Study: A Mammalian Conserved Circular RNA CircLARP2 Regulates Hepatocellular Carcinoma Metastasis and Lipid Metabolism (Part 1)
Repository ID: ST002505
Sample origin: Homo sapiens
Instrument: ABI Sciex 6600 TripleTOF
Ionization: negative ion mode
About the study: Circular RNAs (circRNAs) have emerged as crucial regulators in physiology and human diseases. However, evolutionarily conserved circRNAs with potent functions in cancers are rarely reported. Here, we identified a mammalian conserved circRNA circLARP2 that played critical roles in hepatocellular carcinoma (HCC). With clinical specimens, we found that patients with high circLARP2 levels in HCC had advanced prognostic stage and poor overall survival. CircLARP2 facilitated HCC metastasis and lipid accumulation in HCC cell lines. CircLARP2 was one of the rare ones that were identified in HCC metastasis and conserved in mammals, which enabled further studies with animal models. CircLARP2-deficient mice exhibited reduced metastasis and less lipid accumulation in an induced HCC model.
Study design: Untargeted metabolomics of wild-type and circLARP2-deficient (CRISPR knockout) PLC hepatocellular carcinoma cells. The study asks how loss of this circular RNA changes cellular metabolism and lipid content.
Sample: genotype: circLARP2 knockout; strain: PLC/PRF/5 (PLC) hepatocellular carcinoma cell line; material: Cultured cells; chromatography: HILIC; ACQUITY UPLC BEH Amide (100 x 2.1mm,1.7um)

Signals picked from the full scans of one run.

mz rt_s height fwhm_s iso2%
962.6128 844 1.3e5 6 -
1474.2612 844 1.3e5 4 -
744.5911 844 1.3e5 9 -
726.5442 844 1.3e5 9 -
616.6060 844 1.3e5 5 -
1168.7364 844 1.2e5 5 -
750.5809 844 1.2e5 5 -
294.9541 844 1.2e5 7 -
853.6576 844 1.1e5 6 -
372.9029 844 1.0e5 9 -
806.6000 845 1.1e6 9 16
974.7544 845 1.0e6 7 22
692.2869 845 7.3e5 8 -
1330.2185 845 6.2e5 5 53
774.5306 845 5.7e5 8 -
731.6324 845 4.1e5 9 -
390.3755 845 3.7e5 7 -
828.5979 845 2.8e5 6 -
1018.6830 845 1.6e5 5 -
762.5840 845 1.4e5 6 -
288.9374 845 1.4e5 8 -
836.7016 845 9.8e5 6 17
1411.9107 845 7.3e5 8 31
950.6959 845 6.3e5 7 -
1088.7480 845 6.3e5 7 -
692.9393 845 4.7e5 10 -
876.6516 845 3.1e5 7 -
1479.8961 845 2.3e5 9 -
724.6485 845 1.5e5 20 -
650.6110 847 1.1e6 7 15
1314.2289 847 7.9e5 6 42
868.6082 847 2.9e5 11 -
1304.2034 847 2.4e5 4 -
1365.9052 847 2.0e5 5 -
796.6278 847 2.0e5 13 -
1306.2027 847 1.5e5 4 -
700.5321 847 1.4e5 26 -
754.6581 847 1.3e5 8 -
1504.3157 848 6.4e5 5 58
666.2918 848 2.9e5 8 -
364.3596 848 2.1e5 8 -
1010.7652 848 1.9e5 11 -
680.6230 849 1.2e6 7 -
888.7269 849 3.0e5 9 -
666.2793 849 3.0e5 7 -
666.9093 849 2.9e5 8 -
780.5850 850 8.5e5 7 -
1478.2996 850 7.4e5 6 57
748.5126 850 4.5e5 7 -
856.2137 850 3.9e5 8 -
711.6375 850 3.7e5 4 -
705.6184 850 3.5e5 7 -
1288.2145 850 3.5e5 6 58
770.6111 850 3.0e5 15 -
878.6706 850 2.5e5 10 -
918.6219 850 2.3e5 7 -
908.6590 850 1.9e5 8 -
708.6142 850 1.9e5 7 -
245.9844 850 1.4e5 7 -
1736.3724 851 1.1e6 6 57
1622.3784 851 1.0e6 6 53
986.6511 851 8.4e5 8 22
1685.3953 851 2.6e5 6 53
1055.6409 851 1.7e5 10 -
1023.5939 851 1.6e5 8 -
1726.3379 851 1.6e5 5 -
255.2335 851 1.2e5 8 -
1754.3755 851 1.2e5 7 -
735.6334 851 1.2e5 17 -
900.7176 852 1.1e6 7 -
970.6714 852 6.9e5 7 25
857.1464 852 5.7e5 8 -
895.7029 852 4.8e5 7 -
1658.3526 852 2.5e5 8 -
672.6334 852 2.4e5 8 -
938.6011 852 2.1e5 8 -
491.3616 852 1.3e5 26 -
220.1472 852 1.2e5 20 -
940.6515 853 6.1e5 9 23
663.5381 853 3.7e5 7 -
955.6075 853 3.6e5 9 -
682.6332 853 3.1e5 7 -
696.6157 853 2.7e5 6 -
1008.6362 853 2.7e5 10 -
1741.3856 853 2.2e5 5 -
986.7587 854 6.4e5 20 -
928.7023 854 5.9e5 10 -
914.6472 854 3.4e5 10 56
1060.6549 854 3.1e5 11 -
728.6439 854 3.0e5 9 -
1054.6393 854 2.6e5 9 -
1076.6220 854 1.7e5 10 -
654.6063 854 1.5e5 7 -
982.6377 854 1.4e5 6 -
801.6881 855 9.5e5 10 18
1100.7469 855 4.5e5 6 -
808.6035 855 1.9e5 7 -
851.6801 855 1.8e5 8 -
978.7560 855 1.6e5 12 -
692.2733 855 1.5e5 5 -
1168.7341 855 1.4e5 6 -
710.6156 856 1.3e6 7 -
898.6945 856 9.0e5 13 -
736.6495 856 6.6e5 7 -
991.6669 856 1.9e5 7 -
1128.6448 856 1.4e5 4 -
726.5437 856 1.2e5 7 68
997.6863 857 5.2e5 8 20
698.6330 857 4.9e5 8 13
774.5302 857 4.5e5 9 -
791.5400 857 2.6e5 7 -
1340.2458 857 2.5e5 6 62
1065.6735 857 2.4e5 7 -
686.5976 857 2.1e5 8 -
1330.2184 857 2.1e5 5 -
692.9524 857 2.1e5 11 -
983.7350 857 1.4e5 10 -
1133.6616 857 1.2e5 5 -
1059.6566 857 1.1e5 8 -
747.5694 857 1.0e5 53 -
996.6775 858 1.7e5 20 -
966.6786 858 1.5e5 9 -
1063.6604 858 1.2e5 22 -
828.5976 858 1.1e5 5 -
781.5111 858 9.9e4 10 -
1249.8564 859 8.2e5 9 31
1203.8524 859 3.3e5 9 34
1317.8454 859 2.2e5 6 40
902.6882 860 5.4e5 11 20
1003.6711 861 1.7e5 11 -
1071.6596 861 1.7e5 8 -
931.6662 861 1.5e5 7 44
1145.6643 861 1.4e5 10 -
230.9565 861 1.2e5 51 -
999.6536 861 1.1e5 7 -
1009.6881 862 6.8e5 8 20
960.7471 862 4.9e5 9 22
1077.6762 862 3.4e5 8 21
863.6795 862 1.8e5 14 52
1139.6478 862 1.1e5 8 -
987.7620 863 4.2e5 19 -
1054.7494 863 1.4e5 11 -
1162.8255 864 2.4e5 8 33
1198.8029 864 2.1e5 8 50
256.9560 864 1.6e5 60 -
762.6262 865 7.2e5 6 16
900.7094 865 5.4e5 15 -
1276.8181 865 5.0e5 8 32
808.6201 865 3.8e5 7 -
1012.7782 865 3.2e5 12 27
1344.8058 865 2.0e5 8 33
1009.7514 865 1.3e5 17 -
711.6290 866 9.2e5 7 12
884.7235 866 1.6e5 8 -
968.6943 866 1.1e5 15 -
793.5562 866 1.0e5 6 -
950.7270 867 1.2e5 16 -
938.6957 868 4.9e5 8 -
916.6642 868 2.2e5 12 -
862.6720 868 1.6e5 7 -
622.6170 869 9.9e5 8 10
824.7021 869 5.4e5 8 -
662.6136 869 2.0e5 7 -
926.6947 870 7.4e5 6 -
812.7021 870 7.0e5 6 14
736.6113 870 4.7e5 8 14
942.6796 870 4.2e5 7 16
782.6014 870 2.2e5 8 -
928.6965 870 2.1e5 9 -
994.6823 870 2.1e5 7 -
924.7152 870 1.9e5 13 -
783.6043 870 1.8e5 5 -
750.5295 870 1.7e5 8 -
840.6523 870 1.2e5 10 -
738.6650 872 2.6e5 15 -
990.7213 872 1.4e5 9 -
636.5970 873 1.1e5 6 -
660.6335 874 6.8e5 8 12
723.6295 874 5.5e5 7 -
774.6264 874 3.8e5 7 13
788.5474 874 2.2e5 12 -
820.6158 874 1.8e5 7 -
878.6295 874 1.3e5 11 -
720.6558 874 1.3e5 10 -
702.6213 875 5.6e5 7 39
780.6370 875 2.2e5 5 -
729.6402 875 2.1e5 6 -
666.6435 876 7.1e5 7 -
810.6424 876 4.9e5 12 19
852.6136 877 3.6e5 12 -
814.6368 877 2.9e5 9 -
758.6101 877 2.1e5 9 -
920.6006 877 1.3e5 11 -
872.5690 877 1.2e5 50 -
824.7022 878 8.9e5 7 13
860.6781 878 6.9e5 5 41
779.5399 878 2.9e5 9 -
1006.6832 878 2.4e5 8 24
1306.2175 878 2.1e5 5 84
680.9456 878 1.6e5 6 -
887.6938 878 1.5e5 14 -
714.5448 878 1.1e5 9 -
794.6005 879 8.4e5 8 19
938.6952 879 7.8e5 7 35
762.5301 879 5.4e5 8 13
724.6501 879 4.2e5 7 17
662.6125 879 3.6e5 7 -
1316.2472 879 3.2e5 5 39
719.6341 879 2.0e5 7 -
816.5999 879 1.3e5 5 -
902.7364 879 1.3e5 8 -
716.5429 879 1.2e5 5 -
769.5108 879 1.2e5 9 47
664.6281 880 8.1e5 9 -
844.6842 880 2.6e5 13 -
1068.7568 880 1.7e5 7 -
968.7400 880 1.1e5 16 -
1114.7648 881 1.3e6 8 28
710.6334 881 7.9e5 7 -
1182.7518 881 5.0e5 6 26
700.6030 881 2.4e5 7 -
1250.7402 881 2.1e5 8 29
1198.7195 881 1.4e5 8 -
1036.7477 882 4.0e5 7 49
1078.6979 882 3.0e5 11 26
1104.7374 882 1.5e5 7 53
1146.6866 882 1.4e5 9 38
1130.7344 882 1.1e5 8 -
1010.7101 883 6.7e5 11 23
958.6763 883 2.6e5 10 21
882.7000 883 1.3e5 13 -
932.6938 883 1.1e5 11 -
1004.7753 883 1.1e5 10 -
1026.6648 884 1.4e5 9 -
760.6256 884 1.2e5 10 -
860.6986 885 3.7e5 25 -
786.6378 885 3.4e5 17 16
913.7455 885 1.2e5 10 -
226.9668 887 2.6e5 96 -
814.4942 887 1.7e5 7 -
954.7589 887 1.4e5 7 -
283.2654 887 1.3e5 7 -
933.6964 887 1.3e5 14 -
686.5609 887 1.2e5 9 -
1001.6809 887 1.1e5 14 -
1042.6501 887 1.1e5 11 50
1182.6403 887 1.1e5 11 -
1085.7831 887 1.0e5 10 29
669.5707 888 1.2e6 6 10
1052.6812 888 5.8e5 11 21
659.5419 888 4.1e5 7 33
1120.6688 888 2.9e5 11 25
906.6767 888 2.6e5 10 54
858.6851 888 1.8e5 31 -
1114.6534 888 1.6e5 10 22
695.5874 888 1.6e5 10 -
1046.6654 888 1.5e5 9 -
974.6649 888 1.4e5 11 46
1188.6570 888 1.4e5 11 -
1030.7913 888 1.1e5 10 -
1017.6854 889 1.9e5 10 24
966.7213 889 1.3e5 10 -
827.7048 890 7.3e5 9 16
1023.7022 890 7.2e5 10 21
877.6977 890 2.6e5 12 53
721.6024 890 2.4e5 9 -
1085.6734 890 1.8e5 10 -
945.6845 890 1.8e5 11 45
1091.6898 891 3.8e5 11 18
980.7737 891 2.7e5 12 21
1159.6781 891 1.7e5 11 -
852.6530 891 1.4e5 7 -
1013.6725 891 1.2e5 11 54
1153.6609 891 1.1e5 11 -
983.7845 893 4.9e5 9 18
1051.7723 893 1.1e5 10 -
1013.7782 894 2.1e5 16 -
709.6579 894 1.1e5 8 -
1009.8005 895 2.2e5 13 -
371.9026 895 1.4e5 45 -
439.8903 895 1.1e5 46 -
218.9828 896 1.5e5 101 -
436.8792 896 1.3e5 17 -
854.6688 897 5.4e5 9 -
446.9077 897 4.4e5 98 -
668.6153 897 3.5e5 8 29
862.6964 897 1.1e5 15 -
664.6286 898 1.6e5 8 -
922.6566 898 1.4e5 9 -
308.9174 898 1.1e5 41 -
672.6105 900 3.9e5 6 56
1012.7731 900 3.8e5 18 -
1038.7899 900 2.4e5 17 23
636.6331 900 1.8e5 6 -
362.9423 900 1.7e5 95 -
1048.7958 900 1.6e5 6 -
225.8978 900 1.3e5 49 -
699.6298 900 1.3e5 8 -
442.8961 900 1.3e5 17 -
628.6066 900 1.3e5 6 -
556.8838 900 1.2e5 16 -
750.6260 900 1.0e5 5 -
652.6277 901 1.3e6 6 13
642.5989 901 2.1e5 5 34
985.7518 901 1.1e5 12 -
910.7399 901 1.1e5 6 -
674.6484 902 9.5e5 6 16
737.6452 902 7.0e5 5 -
788.6427 902 3.8e5 6 -
306.9203 902 3.5e5 44 -
834.6321 902 2.6e5 5 -
238.9324 902 2.5e5 46 -
802.5628 902 2.4e5 7 -
372.9031 902 2.0e5 99 -
1032.6143 902 1.5e5 5 -
886.6113 902 1.0e5 5 -
468.8986 902 1.0e5 48 -
896.6397 903 6.9e5 6 18
1011.7661 903 4.7e5 13 -
964.6279 903 3.2e5 6 -
1037.7840 903 3.1e5 17 -
588.9004 903 1.4e5 14 -
576.8657 903 1.0e5 23 -
874.6944 904 6.7e5 8 46
901.7114 904 2.1e5 15 -
264.9355 904 1.7e5 53 -
726.6627 904 1.1e5 6 -
1020.6988 905 5.0e5 6 -
688.6129 905 4.6e5 12 -
728.5590 905 2.0e5 14 -
1088.6855 905 1.7e5 8 -
752.5972 905 1.6e5 10 -
1026.7807 905 1.2e5 13 -
824.5954 906 3.0e5 8 -
764.6020 906 1.8e5 9 -
878.6655 906 1.6e5 7 -
1351.1835 906 1.5e5 8 -
1361.2669 906 1.5e5 10 -
217.1127 906 1.1e5 76 -
929.5320 906 1.0e5 10 -
1334.2486 907 1.0e6 8 88
830.6088 907 4.7e5 9 -
1412.2642 907 4.6e5 7 56
392.3916 907 4.2e5 7 -
294.9545 907 2.3e5 101 -
1480.2521 907 2.0e5 6 -
1534.3617 907 2.0e5 5 -
724.6480 907 1.8e5 8 -
732.5968 907 1.1e5 7 -
789.5545 907 1.0e5 10 -
738.6651 908 1.0e6 9 18
793.5546 908 6.6e5 10 22
733.6479 908 5.4e5 7 15
716.6229 908 1.4e5 8 -
648.3323 908 1.4e5 7 -
618.6229 908 1.2e5 6 -
809.6201 909 9.4e5 10 14
694.3159 909 5.6e5 8 -
203.0604 909 5.6e5 102 -
1337.2533 909 4.6e5 9 -
730.5589 909 2.6e5 10 -
778.5971 909 1.6e5 7 -
1417.9209 909 1.5e5 9 -
736.6482 909 1.4e5 8 -
689.6156 909 1.2e5 9 -
336.9430 909 1.1e5 78 -
278.9159 909 1.1e5 62 -
942.8170 909 1.1e5 10 -
776.5460 910 1.0e6 12 13
988.7779 910 5.2e5 8 -
861.5447 910 2.6e5 8 -
440.8905 910 2.1e5 27 -
508.8779 910 1.6e5 72 -
904.7038 910 1.4e5 10 -
310.9323 911 1.1e6 100 -
304.9153 911 7.1e5 98 -
817.6533 911 3.9e5 6 -
900.7107 911 2.9e5 15 -
926.7264 911 2.3e5 10 -
889.7435 911 2.2e5 7 -
332.9233 911 2.0e5 97 -
1040.8099 911 1.4e5 7 -
536.8864 911 1.1e5 17 -
710.6698 911 1.1e5 4 -
284.9331 911 1.0e5 18 -
885.6429 911 9.9e4 4 -
378.9199 912 8.9e5 99 -
384.9370 912 7.4e5 93 -
452.9248 912 4.4e5 45 -
1014.7939 912 4.4e5 10 21
520.9123 912 2.9e5 46 -
488.8965 912 2.1e5 28 -
288.9377 912 2.1e5 101 -
582.8825 912 1.9e5 40 -
556.8836 912 1.6e5 25 -
783.5268 912 1.5e5 14 42
352.9215 912 1.3e5 71 -
650.8709 912 1.3e5 17 -
308.9173 912 1.2e5 44 -
414.8911 912 1.1e5 25 -
